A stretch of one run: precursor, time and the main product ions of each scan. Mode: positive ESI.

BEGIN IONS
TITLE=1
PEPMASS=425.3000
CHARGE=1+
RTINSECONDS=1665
140.150 9
141.117 4
211.066 19
267.168 44
303.261 6
313.281 3
321.229 17
323.247 100
325.197 5
341.268 6
351.327 8
365.321 5
369.307 45
379.339 4
381.330 36
389.425 4
397.324 16
406.377 8
407.374 63
408.286 10
END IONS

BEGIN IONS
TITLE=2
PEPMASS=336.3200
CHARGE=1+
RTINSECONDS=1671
97.093 20
109.141 5
111.127 13
123.127 4
125.086 9
133.126 6
138.184 9
139.123 4
147.194 5
152.183 14
166.188 23
175.167 6
178.168 9
189.178 6
191.173 5
192.196 17
194.226 12
220.245 19
222.267 9
224.284 5
234.218 20
238.245 8
240.281 8
248.276 12
252.300 6
280.341 7
318.347 100
319.361 76
END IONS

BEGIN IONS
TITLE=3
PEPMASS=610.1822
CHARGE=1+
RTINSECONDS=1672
149.044 16
167.055 4
221.084 26
239.094 14
266.998 4
281.050 12
285.009 27
299.061 19
344.975 5
355.069 100
400.983 12
415.035 9
418.994 7
END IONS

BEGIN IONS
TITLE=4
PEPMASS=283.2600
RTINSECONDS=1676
112.107 13
137.178 14
139.146 9
158.176 24
177.188 20
191.082 24
214.218 67
228.256 18
240.289 100
265.331 57
END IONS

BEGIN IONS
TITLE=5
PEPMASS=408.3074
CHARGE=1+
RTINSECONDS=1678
109.141 8
123.105 13
136.027 37
137.092 8
149.152 11
163.125 9
165.137 8
177.178 7
191.215 11
203.260 8
220.194 16
221.197 46
222.210 21
249.176 21
250.188 46
266.207 31
294.124 18
305.300 12
334.410 9
348.381 8
362.369 51
363.414 8
364.394 6
372.429 14
376.450 9
389.411 54
390.412 100
391.312 38
END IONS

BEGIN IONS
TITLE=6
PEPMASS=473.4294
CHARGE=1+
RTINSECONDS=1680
174.121 4
225.188 5
237.143 7
244.265 5
283.276 4
311.380 4
342.347 6
343.297 5
347.206 9
349.256 6
351.355 5
362.390 8
389.298 8
399.191 5
410.435 5
413.272 9
415.373 13
417.263 54
418.272 6
428.477 5
431.449 9
437.245 6
438.487 6
441.360 5
455.359 100
456.333 43
457.293 6
465.402 6
END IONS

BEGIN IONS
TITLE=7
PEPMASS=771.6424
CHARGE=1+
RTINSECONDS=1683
184.185 13
311.182 13
365.258 13
431.465 17
450.428 14
487.244 15
622.336 22
630.582 17
651.418 16
653.365 13
659.705 14
673.646 19
695.301 13
697.508 25
700.270 13
711.541 36
712.497 20
713.489 24
727.727 19
733.485 17
735.510 26
736.583 13
739.690 24
740.528 24
741.658 15
753.619 64
754.559 100
762.639 16
END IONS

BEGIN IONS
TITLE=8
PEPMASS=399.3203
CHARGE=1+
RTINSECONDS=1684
129.041 9
149.058 7
199.060 14
215.157 4
255.183 56
273.210 11
287.216 11
299.182 100
300.077 6
311.316 8
315.221 4
325.277 5
339.331 8
343.265 40
352.436 3
353.373 8
357.422 4
363.381 8
364.260 4
368.442 4
369.428 5
371.349 15
381.339 52
382.391 36
END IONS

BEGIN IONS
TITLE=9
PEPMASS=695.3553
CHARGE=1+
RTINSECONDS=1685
184.136 5
255.065 5
311.302 36
312.325 13
425.255 6
537.488 9
575.481 6
583.456 5
593.398 47
594.530 6
597.622 5
601.612 6
611.469 9
619.600 11
621.574 13
631.448 5
634.727 6
635.518 19
636.626 5
637.533 33
639.433 79
646.920 6
659.695 6
660.536 8
676.640 21
677.550 100
678.530 37
683.163 14
END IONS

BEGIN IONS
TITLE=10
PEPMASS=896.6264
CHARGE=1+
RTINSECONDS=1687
199.098 61
227.159 100
459.310 4
487.336 5
878.789 6
879.690 29
END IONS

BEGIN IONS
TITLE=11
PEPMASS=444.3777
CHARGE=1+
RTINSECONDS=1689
111.005 27
227.187 36
261.173 37
296.361 33
300.322 100
311.294 65
371.713 30
388.821 36
406.169 33
END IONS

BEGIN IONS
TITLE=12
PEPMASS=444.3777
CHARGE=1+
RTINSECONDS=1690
139.123 8
151.149 7
171.092 5
196.229 5
223.226 13
224.136 21
229.291 9
242.279 6
256.219 7
285.317 11
311.302 39
317.363 5
318.305 7
328.409 8
345.387 5
353.411 6
360.417 5
384.328 16
385.347 6
386.400 18
388.235 64
389.371 8
390.405 4
400.735 8
426.404 100
427.394 36
428.130 6
436.416 6
END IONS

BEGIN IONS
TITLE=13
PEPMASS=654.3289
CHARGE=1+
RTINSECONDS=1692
582.565 8
594.476 4
596.458 26
598.363 11
636.374 13
637.366 100
638.302 3
645.717 5
END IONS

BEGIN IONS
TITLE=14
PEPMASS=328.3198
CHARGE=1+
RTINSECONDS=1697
97.101 5
105.033 3
137.023 7
156.174 11
184.169 3
198.185 4
212.200 3
212.237 10
215.070 18
216.073 14
226.216 4
240.231 3
267.267 4
282.315 17
300.325 9
310.310 100
311.294 12
328.325 84
END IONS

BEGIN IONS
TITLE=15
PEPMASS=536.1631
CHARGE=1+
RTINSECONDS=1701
147.065 4
149.044 55
167.055 13
221.084 12
223.063 11
225.042 4
239.094 7
281.050 70
299.061 100
310.281 4
326.965 6
341.017 10
344.975 21
359.027 17
415.035 48
507.455 6
END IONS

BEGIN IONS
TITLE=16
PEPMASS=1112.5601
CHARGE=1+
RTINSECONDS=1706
309.208 100
353.217 10
441.149 9
459.344 4
485.379 6
507.589 6
543.507 4
547.277 5
613.630 7
639.756 6
666.530 7
699.767 4
727.537 6
777.494 4
792.810 5
793.637 7
856.841 5
863.751 6
872.690 4
945.710 4
969.891 6
1023.612 9
1048.682 11
1056.530 5
1063.846 17
1076.797 8
1096.015 12
1106.662 13
END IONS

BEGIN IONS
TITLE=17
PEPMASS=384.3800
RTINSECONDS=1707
354.372 5
355.375 26
356.379 50
366.376 2
384.378 100
END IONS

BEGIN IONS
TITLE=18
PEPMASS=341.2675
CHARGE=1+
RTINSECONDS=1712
111.152 4
116.977 9
123.152 3
229.145 15
239.247 4
249.299 4
267.252 44
281.184 13
285.294 10
299.305 7
305.379 15
309.273 9
313.376 11
323.322 100
324.304 5
END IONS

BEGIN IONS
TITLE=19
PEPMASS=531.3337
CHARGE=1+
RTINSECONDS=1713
309.161 18
345.124 3
377.302 10
401.186 4
419.197 7
441.255 10
443.234 5
446.360 14
475.260 100
END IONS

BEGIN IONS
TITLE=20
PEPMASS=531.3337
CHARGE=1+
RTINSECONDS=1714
419.350 3
441.366 4
446.409 16
457.379 3
471.359 4
475.305 100
512.689 4
513.508 16
END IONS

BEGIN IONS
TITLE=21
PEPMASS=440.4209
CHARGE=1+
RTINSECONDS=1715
252.304 11
300.342 4
352.402 5
358.408 5
366.389 4
380.411 5
382.427 64
383.368 4
384.283 7
394.436 9
398.435 5
404.391 11
405.380 10
422.435 100
423.389 51
END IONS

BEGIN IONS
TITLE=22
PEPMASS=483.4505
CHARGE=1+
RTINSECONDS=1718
227.117 8
255.116 24
281.258 6
283.174 5
297.173 9
342.381 9
351.289 9
371.326 5
381.294 6
382.380 17
383.387 13
395.251 11
396.457 16
399.343 8
409.314 6
423.276 17
424.287 9
425.384 34
426.347 5
427.273 23
437.474 16
439.453 6
447.381 6
448.476 9
451.434 14
465.399 100
466.385 53
483.452 38
END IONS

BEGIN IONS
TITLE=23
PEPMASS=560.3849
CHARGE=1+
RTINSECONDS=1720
336.352 7
404.429 6
410.233 6
415.239 7
421.506 10
448.492 29
459.336 7
473.420 36
475.513 12
486.400 8
497.081 15
498.694 12
499.713 9
500.433 17
501.352 9
502.591 17
506.681 8
507.526 7
514.766 9
516.503 7
524.306 12
525.434 18
528.448 9
541.525 53
542.488 89
543.402 100
550.731 7
551.617 40
END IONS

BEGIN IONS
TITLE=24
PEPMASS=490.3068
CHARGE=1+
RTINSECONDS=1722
351.260 9
371.210 4
378.310 8
405.148 3
413.243 3
416.333 6
417.477 5
418.472 4
430.319 7
431.264 4
432.438 5
433.368 4
434.329 11
454.488 6
455.417 12
458.442 4
471.759 11
472.393 100
473.329 44
481.895 4
END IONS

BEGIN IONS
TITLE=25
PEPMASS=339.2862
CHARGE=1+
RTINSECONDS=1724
95.015 4
97.111 4
111.153 4
123.074 7
135.168 5
137.101 5
163.148 3
165.129 4
177.152 5
191.129 3
193.157 4
197.222 3
209.179 5
227.273 4
237.239 4
239.282 3
251.179 3
265.243 3
267.326 5
279.068 6
283.268 8
293.358 5
297.333 4
303.298 29
311.314 3
321.324 100
322.389 6
END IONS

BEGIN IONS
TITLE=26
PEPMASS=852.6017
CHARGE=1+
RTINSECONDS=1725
199.184 56
227.187 100
459.263 4
487.473 4
765.667 4
835.531 34
END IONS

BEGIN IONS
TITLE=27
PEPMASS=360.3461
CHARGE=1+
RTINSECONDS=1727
97.065 5
115.075 7
191.106 100
192.109 34
304.081 15
316.261 4
342.278 39
END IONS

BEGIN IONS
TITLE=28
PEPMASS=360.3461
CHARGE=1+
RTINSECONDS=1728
83.099 4
85.073 19
97.052 16
109.094 4
111.138 5
115.039 86
123.135 4
127.143 4
155.135 4
191.074 16
192.130 5
235.272 3
263.032 10
304.152 6
305.089 100
307.134 13
319.112 11
342.304 27
343.248 27
END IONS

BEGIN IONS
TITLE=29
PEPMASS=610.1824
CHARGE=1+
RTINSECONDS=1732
147.065 3
149.044 46
167.055 10
205.096 4
221.084 52
222.123 16
225.042 8
239.094 30
266.998 14
281.050 29
285.009 92
289.177 14
299.061 45
306.180 40
307.188 62
326.965 4
344.975 15
355.069 100
382.211 3
400.983 27
415.035 8
418.994 17
425.278 5
442.303 4
508.352 12
525.387 5
526.362 15
592.409 9
END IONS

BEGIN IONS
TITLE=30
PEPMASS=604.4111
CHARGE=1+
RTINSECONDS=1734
132.040 83
227.245 100
228.224 30
319.299 5
339.366 4
407.201 4
418.380 6
428.955 4
465.406 5
473.364 6
474.310 7
491.441 9
492.417 18
499.391 7
517.420 6
519.448 5
544.445 14
545.461 7
546.540 19
547.805 5
558.371 4
568.352 6
569.413 7
572.489 4
580.055 4
586.310 42
587.530 52
594.041 4
END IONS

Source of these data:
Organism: Homo sapiens
Instrument: LTQ Orbitrap Velos
Method: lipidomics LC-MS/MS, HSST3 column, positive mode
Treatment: mock infection (control)
Time: 36 h
Material: primary lung fibroblasts
Dataset: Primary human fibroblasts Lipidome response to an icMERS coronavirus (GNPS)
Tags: omics, lipidomics, MERS-CoV, CoronaMassKB
Repository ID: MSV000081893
